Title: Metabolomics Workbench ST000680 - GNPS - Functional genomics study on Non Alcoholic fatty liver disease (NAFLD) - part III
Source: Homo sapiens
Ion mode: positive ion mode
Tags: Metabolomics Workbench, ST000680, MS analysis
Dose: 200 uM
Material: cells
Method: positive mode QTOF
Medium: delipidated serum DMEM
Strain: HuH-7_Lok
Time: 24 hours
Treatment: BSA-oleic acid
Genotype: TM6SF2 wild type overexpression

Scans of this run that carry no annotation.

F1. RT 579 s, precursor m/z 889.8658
m/z       I(rel)
-------------------
88.1131   12
339.2849  3
549.4846  12
550.4905  18
564.4681  6
574.4896  3
575.5034  7
576.5054  11
577.5143  17
578.5207  30
589.4764  11
590.4830  24
591.4986  9
602.5164  5
603.5323  16
604.5318  32
605.5377  6
606.5402  4
615.4970  3
616.4999  10
618.5119  6
629.5452  8
630.5535  23
784.7551  13
802.7512  4
854.7312  3
872.7354  30
889.8536  100

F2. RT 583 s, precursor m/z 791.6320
m/z       I(rel)
-------------------
467.4066  5
468.4114  7
491.4074  10
492.4102  18
493.4238  4
494.4253  6
517.4214  4
518.4251  8
519.4382  20
520.4414  40
521.4537  61
522.4569  100
545.4530  11
546.4574  24
547.4702  12
548.4729  26
549.4845  8
550.4891  17
573.4827  7
574.4878  18
575.4980  3
576.5038  9
774.6673  6

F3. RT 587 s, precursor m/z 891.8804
m/z       I(rel)
-------------------
88.1140   13
522.5244  2
540.5298  1
545.4534  1
546.4576  2
547.4706  3
574.4969  1
575.5071  1
576.5005  2
577.5142  6
578.5202  10
591.4961  3
592.4982  8
602.5206  1
603.5344  3
604.5306  8
605.5467  1
606.5488  1
617.5183  1
618.5210  2
620.5245  1
621.4849  2
622.4958  2
786.7652  1
804.7745  10
809.6566  1
874.7565  4
891.8771  100

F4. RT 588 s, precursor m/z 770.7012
m/z       I(rel)
-------------------
467.4071  2
468.4088  3
469.4117  4
470.4162  5
471.4162  2
493.4253  3
494.4294  2
495.4323  7
496.4380  9
497.4452  10
498.4489  9
499.4488  5
521.4484  2
522.4592  1
523.4631  7
524.4657  9
525.4521  2
525.4749  4
549.4816  3
551.4917  6
552.4975  7
553.5042  6
577.5172  2
580.5361  2
581.5342  2
629.5430  15
766.6978  1
770.7002  100

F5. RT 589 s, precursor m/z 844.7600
m/z       I(rel)
-------------------
311.2564  6
312.2615  5
519.4322  11
520.4402  25
521.4445  27
522.4584  8
523.4603  8
544.4417  8
545.4513  38
546.4587  23
547.4641  43
548.4714  15
549.4755  19
562.5157  27
571.4651  9
572.4711  24
573.4817  71
574.4862  47
575.4952  100
576.4997  14
577.5071  17
599.4960  7
600.5004  10
601.5060  18
602.5184  6
603.5234  8
809.6917  8
827.7019  58

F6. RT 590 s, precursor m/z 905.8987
m/z       I(rel)
-------------------
88.1143   13
102.1294  29
559.4678  50
560.4777  62
577.5294  10
578.5117  11
582.4520  10
590.5085  12
592.5276  22
602.5112  9
602.5326  9
603.5359  44
604.5313  54
605.5386  59
606.5198  51
606.5618  9
618.5149  9
619.4715  11
620.4740  14
632.5146  10
635.4945  17
636.5009  33
804.7740  9
823.6738  100
847.6643  38
887.7969  25
888.7126  33
888.7802  24

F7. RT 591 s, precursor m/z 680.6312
m/z       I(rel)
-------------------
409.3816  10
439.2023  4
495.2619  21
551.3223  26
607.3853  32
663.4503  100
680.6320  20

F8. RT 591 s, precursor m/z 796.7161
m/z       I(rel)
-------------------
494.4283  3
495.4293  7
496.4347  7
497.4358  5
498.4502  2
520.4383  1
521.4521  4
522.4537  6
523.4576  14
524.4642  15
525.4658  9
548.4717  1
549.4755  4
550.4808  6
551.4878  7
552.4965  5
553.4957  3
576.4974  1
577.5065  4
578.5131  5
579.5156  5
580.5253  1
581.5245  1
606.5501  1
607.5477  1
779.6641  1
779.7027  1
796.7195  100

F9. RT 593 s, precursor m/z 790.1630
m/z       I(rel)
-------------------
125.0023  3
184.0737  52
185.0674  6
185.0802  7
367.3418  11
467.4107  15
481.4309  3
490.4924  23
490.5063  3
491.3983  29
493.4190  16
509.4674  19
517.4305  10
519.4260  16
519.4453  38
521.4536  100
523.4695  22
545.4621  36
547.4394  5
547.4663  29
547.4998  3
549.4844  48
551.5247  3
573.5018  13
603.5347  7
605.5266  5
605.5457  10
649.5085  11

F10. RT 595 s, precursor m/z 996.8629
m/z       I(rel)
-------------------
339.2882  13
601.5146  42
603.5323  73
617.5052  5
619.5223  22
622.4958  7
629.5543  11
645.5417  7
649.5211  5
650.5233  14
651.5143  6
651.5342  5
655.5576  25
657.5714  5
671.5679  7
673.5702  6
679.5587  21
679.5908  5
681.5782  49
683.5672  5
683.6004  8
697.5746  28
699.5789  11
709.6057  7
823.6495  9
823.6827  6
961.8143  100
979.8206  55

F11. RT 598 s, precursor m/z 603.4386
m/z       I(rel)
-------------------
121.1006  1
123.1175  1
135.1147  1
147.1150  1
149.1340  2
159.1185  1
163.1516  1
189.1603  1
191.1850  1
197.0798  22
201.1627  2
217.1968  1
229.1971  1
231.0997  2
237.1108  2
265.2511  3
283.2404  1
327.3101  1
339.3102  1
371.2215  2
453.2991  2
493.3568  2
554.4136  2
571.3976  1
575.4173  2
585.3972  1
585.4274  5
603.4343  100

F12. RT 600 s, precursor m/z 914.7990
m/z       I(rel)
-------------------
88.1132   15
339.2886  10
575.4979  3
597.4844  3
601.5141  12
603.5310  76
615.4955  9
627.5276  4
629.5491  5
879.7349  7
897.7476  18
914.7889  100

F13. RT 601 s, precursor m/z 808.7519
m/z       I(rel)
-------------------
507.4375  16
508.4429  48
509.4465  51
510.4528  20
511.4605  18
521.4497  18
522.4572  35
523.4569  41
533.4550  8
534.4542  28
535.4640  51
536.4729  87
537.4763  100
538.4888  9
539.4889  11
548.4710  31
549.4775  45
550.4846  37
551.4919  38
562.4877  29
563.4902  43
564.5015  34
565.5054  42
576.5021  14
577.5080  21
579.5210  12
591.5235  14
791.6944  9

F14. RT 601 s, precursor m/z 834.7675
m/z       I(rel)
-------------------
522.4540  7
523.4576  6
533.4510  18
534.4576  57
535.4631  68
536.4719  39
537.4742  39
547.4689  18
548.4717  47
549.4758  50
551.4926  5
561.4844  29
562.4887  88
563.4929  100
564.5063  7
565.5052  10
574.4834  17
575.4968  25
576.5034  33
577.5057  42
588.5037  8
589.5076  16
590.5174  18
591.5241  23
602.5192  11
603.5201  17
605.5355  6
817.7116  29

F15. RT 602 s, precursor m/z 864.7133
m/z       I(rel)
-------------------
88.1136   42
197.0803  11
549.4850  4
577.5164  100
591.4996  3
847.7363  5

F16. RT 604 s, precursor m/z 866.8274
m/z       I(rel)
-------------------
88.1140   100
89.0720   4
89.1171   19
102.1279  4
197.0839  6
521.4567  8
545.4516  5
551.4954  19
552.5072  29
553.5068  34
577.5136  13
578.5196  32
579.5245  37
580.5388  4
581.5551  5
591.5154  4
593.5048  13
597.4758  4
614.6052  5
795.7043  7
849.7460  11

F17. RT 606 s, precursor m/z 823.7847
m/z       I(rel)
-------------------
521.4522  16
522.4575  59
523.4611  95
524.4637  70
525.4749  5
526.4805  3
547.4691  4
548.4730  19
549.4789  46
550.4863  79
551.4922  100
552.4947  81
575.5020  4
576.5056  24
577.5080  50
578.5125  53
579.5225  17
580.5247  15
604.5344  9
605.5372  23
606.5399  25
806.7189  13

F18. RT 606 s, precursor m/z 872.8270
m/z       I(rel)
-------------------
311.2573  6
312.2595  5
339.2866  10
340.2914  7
547.4677  23
548.4732  46
549.4766  49
550.4883  15
551.4902  13
571.4678  8
572.4725  26
573.4830  86
574.4894  35
575.4954  71
576.5034  14
577.5122  23
599.4985  16
600.5042  25
601.5132  76
602.5196  60
603.5258  100
604.5333  18
605.5383  21
627.5236  7
629.5381  9
837.7157  11
855.7326  59
869.9727  5

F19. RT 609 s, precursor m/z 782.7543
m/z       I(rel)
-------------------
481.4209  3
495.4364  16
509.4540  100
523.4698  49
537.4860  63
551.5010  35
565.5143  12

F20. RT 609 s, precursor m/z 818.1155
m/z       I(rel)
-------------------
109.1032  3
184.0729  4
235.1976  4
313.2742  9
340.2963  5
509.4617  19
519.4283  21
519.4492  12
521.4532  8
523.4735  11
545.4507  31
547.4748  73
549.4810  100
551.5088  23
573.4709  8
573.5010  5
575.4766  10
575.4988  17
577.5298  7
601.5278  7
603.5052  5

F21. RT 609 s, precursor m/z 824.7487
m/z       I(rel)
-------------------
313.2698  1
315.2770  1
522.4461  1
522.4768  2
523.4635  6
524.4637  7
525.4689  5
526.4783  3
527.4685  1
527.4926  1
547.4720  1
548.4740  3
549.4776  5
550.4843  11
551.4894  17
552.4958  15
553.4990  10
576.5147  1
577.5110  4
578.5101  6
579.5162  6
580.5315  4
581.5317  3
605.5402  1
606.5385  1
607.5402  1
807.7179  1
824.7465  100

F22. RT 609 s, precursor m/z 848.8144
m/z       I(rel)
-------------------
237.2213  5
311.2581  5
312.2623  5
339.2889  6
340.2927  7
522.4587  7
523.4623  7
547.4695  40
548.4720  79
549.4753  84
550.4872  49
551.4908  47
573.4841  6
574.4877  19
575.4972  58
576.5023  96
577.5053  100
578.5187  7
579.5228  8
601.5161  5
602.5197  20
603.5247  34
604.5348  24
605.5375  41
631.5517  4
813.7211  5
831.7297  31
846.0381  6

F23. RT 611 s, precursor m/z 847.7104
m/z       I(rel)
-------------------
237.2206  7
263.2365  6
265.2517  4
311.2575  8
312.2608  4
313.2731  7
339.2888  12
340.2926  8
521.4542  7
522.4581  11
547.4683  63
548.4716  79
549.4835  57
550.4867  71
573.4849  26
574.4880  45
575.4987  76
576.5018  100
577.5156  16
578.5183  29
601.5161  18
602.5190  38
603.5312  33
604.5334  59
630.5510  4
812.7176  7
830.7271  32
845.0464  6

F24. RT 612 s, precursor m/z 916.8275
m/z       I(rel)
-------------------
88.1134   30
577.5153  3
603.5313  19
604.5348  1
605.5439  9
615.4971  1
616.4996  2
617.5067  6
881.7592  2
899.7576  8
916.8209  100

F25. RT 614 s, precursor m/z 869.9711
m/z       I(rel)
-------------------
88.1157   4
205.1968  8
233.1889  24
271.2505  4
289.2505  7
313.2729  11
339.2874  12
545.4659  7
546.4716  9
547.4695  75
549.4700  7
570.4677  5
571.4615  21
571.4933  7
573.4841  21
575.4988  13
597.4807  16
599.5062  15
601.5151  100
603.5287  35
627.5272  7
629.5448  5
839.7083  13
839.7640  5
851.7372  11
852.7084  5
853.7026  19
853.7458  9

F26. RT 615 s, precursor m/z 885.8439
m/z       I(rel)
-------------------
339.2870  10
549.4833  22
550.4883  32
561.4852  56
562.4878  100
563.5013  15
564.5010  26
574.4875  13
575.4998  40
576.5045  72
585.4839  19
586.4875  42
587.4997  12
588.5032  27
590.5187  9
599.5009  12
600.5045  24
612.5037  19
613.5164  18
614.5183  43
615.5284  27
616.5347  55
626.5222  10
628.5332  15
630.5510  9
850.7277  11
867.8326  18
868.7408  74

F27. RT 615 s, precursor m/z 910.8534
m/z       I(rel)
-------------------
337.2719  6
339.2884  20
537.4805  7
561.4822  8
563.4995  19
573.4797  19
575.4992  54
577.5104  16
585.4833  9
587.5000  99
589.5153  59
599.4998  14
601.5149  96
603.5293  13
610.5922  7
611.4996  73
613.5144  62
615.5294  11
625.5148  31
627.5303  12
637.5179  12
639.5309  37
641.5439  29
651.5303  7
875.7437  11
892.8429  43
893.7526  100
907.8654  7

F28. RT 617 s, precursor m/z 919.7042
m/z       I(rel)
-------------------
88.1135   100
89.1167   10
603.5301  4
604.5326  11
632.5645  5
916.9208  4
919.7028  76

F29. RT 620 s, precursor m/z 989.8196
m/z       I(rel)
-------------------
59.0630   1
132.1394  1
549.4640  2
575.4967  2
575.5069  3
603.5146  1
606.4968  1
615.5283  5
616.5084  2
678.5475  1
904.7585  5
929.6741  11
929.7062  27
929.7450  7
930.7004  3
931.7263  6
936.5945  2
971.9112  5
972.8267  4
972.8707  3
989.8270  100

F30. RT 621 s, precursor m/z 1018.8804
m/z       I(rel)
-------------------
88.1143   13
88.1218   3
549.4962  6
550.4844  20
575.5052  3
578.5244  5
629.5715  5
854.7123  6
1001.6782 32
1001.7067 74
1001.7900 11
1018.8652 100

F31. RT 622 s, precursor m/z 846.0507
m/z       I(rel)
-------------------
265.2466  4
289.2473  4
339.2968  4
523.4685  16
547.4656  50
549.4880  32
551.4996  3
563.4952  17
573.4937  31
575.5000  44
575.5435  4
577.5139  100
579.5405  4
591.5284  4
603.5160  5
603.5425  8
829.7279  5

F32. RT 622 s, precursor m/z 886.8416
m/z       I(rel)
-------------------
271.2407  5
275.2355  3
289.2500  7
299.2565  4
313.2721  5
339.2875  9
549.4834  8
561.4808  7
563.4999  100
573.4861  4
575.4988  11
577.5154  56
587.5004  53
589.5156  26
591.5317  4
599.4949  8
601.5151  24
603.5303  9
613.5154  24
615.5316  19
617.5458  11
627.5306  17
629.5457  4
851.7364  8
868.8414  10
869.7532  27

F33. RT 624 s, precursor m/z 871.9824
m/z       I(rel)
-------------------
271.2421  3
289.2490  4
313.2674  4
339.2894  8
547.4661  9
548.4685  8
549.4840  43
571.4485  3
572.4781  8
573.4844  68
574.4929  8
575.4996  26
577.5127  8
599.4973  7
601.5111  24
602.5161  9
602.5441  4
603.5305  100
617.6142  3
784.5855  4
836.7192  3
837.7390  5
853.7935  3
854.7315  6
855.7361  14
869.9825  3

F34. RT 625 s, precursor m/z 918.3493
m/z       I(rel)
-------------------
612.8813  9
613.8889  85
614.8926  10
918.3473  100

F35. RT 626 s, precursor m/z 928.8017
m/z       I(rel)
-------------------
339.2887  3
575.4990  6
576.5028  8
577.5078  9
601.5167  12
602.5196  32
603.5270  52
604.5316  34
605.5384  29
627.5312  19
628.5342  71
629.5416  100
630.5496  29
631.5527  34
656.5635  7
657.5724  13
893.7847  10
910.8770  4
911.7938  74
925.8548  4

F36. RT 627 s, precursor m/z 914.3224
m/z       I(rel)
-------------------
339.2892  11
340.2913  7
577.5168  6
578.5216  6
589.5150  27
590.5179  56
591.5242  17
592.5310  7
601.5162  8
603.5316  28
604.5330  51
605.5371  11
609.8643  21
610.8694  24
611.8757  19
612.8781  8
613.5146  16
614.5184  35
615.5265  18
627.5297  10
628.5330  14
629.5474  8
632.6349  13
895.8583  7
896.7709  19
896.8583  8
897.7815  11
914.3200  100

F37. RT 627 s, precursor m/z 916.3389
m/z       I(rel)
-------------------
59.0638   2
604.5335  1
605.5391  1
610.8695  3
611.8745  40
612.8818  33
613.8898  12
614.8858  2
615.5251  1
616.5341  2
632.6217  2
633.6359  7
897.8797  4
916.3323  100

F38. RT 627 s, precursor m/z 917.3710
m/z       I(rel)
-------------------
611.8749  9
612.8808  100
613.8873  57
614.8897  4

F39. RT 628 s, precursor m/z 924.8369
m/z       I(rel)
-------------------
205.1948  4
271.2416  8
289.2521  7
313.2724  17
339.2886  5
363.2889  3
573.4827  3
575.5012  13
577.5157  29
579.5321  15
599.5002  3
601.5160  100
603.5314  17
623.4998  5
625.5166  20
627.5323  11
651.5318  23
653.5483  5
655.5606  10
889.7582  5
907.7711  33
921.8397  3

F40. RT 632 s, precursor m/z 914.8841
m/z       I(rel)
-------------------
339.2880  5
563.5000  7
577.5167  11
589.5154  26
591.5308  20
601.5142  8
603.5309  53
615.5306  100
617.5450  13
627.5273  7
629.5472  23
641.5451  9
643.5623  4
655.5638  3
879.7712  5
896.8746  4
897.7847  27

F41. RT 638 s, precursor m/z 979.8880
m/z       I(rel)
-------------------
271.2411  4
289.2501  4
339.2879  14
340.2920  6
601.5166  9
602.5162  15
603.5275  15
604.5334  23
605.5419  5
606.5472  9
627.5290  20
628.5363  34
629.5458  5
630.5511  9
653.5455  6
654.5497  10
655.5616  49
656.5652  98
658.5790  6
678.5486  4
679.5600  28
680.5651  62
681.5758  6
682.5745  18
708.5964  4
944.8077  11
962.8177  100
976.7137  6

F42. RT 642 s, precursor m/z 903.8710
m/z       I(rel)
-------------------
265.2518  5
339.2884  4
576.5026  3
577.5168  8
578.5191  14
579.5315  12
580.5348  21
601.5158  5
602.5194  10
603.5292  73
604.5328  100
605.5477  4
606.5450  9
629.5455  8
630.5501  18
632.5663  4
868.7784  3
886.7887  22
900.9221  3

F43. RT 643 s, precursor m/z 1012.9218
m/z       I(rel)
-------------------
74.1005   1
88.1127   4
102.1285  17
1009.6883 1
1012.9146 100

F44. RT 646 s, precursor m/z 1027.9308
m/z       I(rel)
-------------------
88.1158   5
89.0652   1
89.1146   3
102.1272  3
116.1459  6
141.0991  1
143.1181  1
603.5339  9
604.5216  3
631.5516  2
632.5654  1
682.5973  3
688.6175  3
884.7444  4
909.7458  2
959.8058  1
961.8140  2
1010.6971 1
1010.7255 2
1010.7838 3
1027.9247 100

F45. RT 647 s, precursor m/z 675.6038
m/z       I(rel)
-------------------
173.1314  2
184.0795  6
271.2482  3
289.2516  5
307.2570  9
307.2679  3
307.2753  2
367.3412  11
369.3544  32
387.3199  7
675.5998  100

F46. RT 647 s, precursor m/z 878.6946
m/z       I(rel)
-------------------
239.2366  3
265.2515  4
549.4847  4
551.5003  18
577.5142  100
578.5205  3
579.5291  95
605.5450  92
607.5596  8
633.5762  3
861.7836  8
876.0046  5

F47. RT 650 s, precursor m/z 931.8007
m/z       I(rel)
-------------------
265.2524  5
339.2890  4
575.5009  4
576.5050  7
577.5160  10
578.5195  18
603.5299  56
604.5337  72
605.5474  25
606.5483  35
629.5471  20
630.5502  32
631.5606  76
632.5643  100
634.5859  5
657.5790  10
658.5811  23
659.5947  4
660.5988  11
896.8097  5
914.8193  40
928.8679  8

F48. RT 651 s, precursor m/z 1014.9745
m/z       I(rel)
-------------------
102.1285  100

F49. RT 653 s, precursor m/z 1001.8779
m/z       I(rel)
-------------------
88.1131   100
89.1171   10

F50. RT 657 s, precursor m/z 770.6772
m/z       I(rel)
-------------------
369.3497  100
629.5408  10
770.6731  68

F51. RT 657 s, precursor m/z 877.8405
m/z       I(rel)
-------------------
576.5025  4
577.5153  55
578.5180  100
603.5277  22
604.5342  46
606.5467  4
860.7684  5
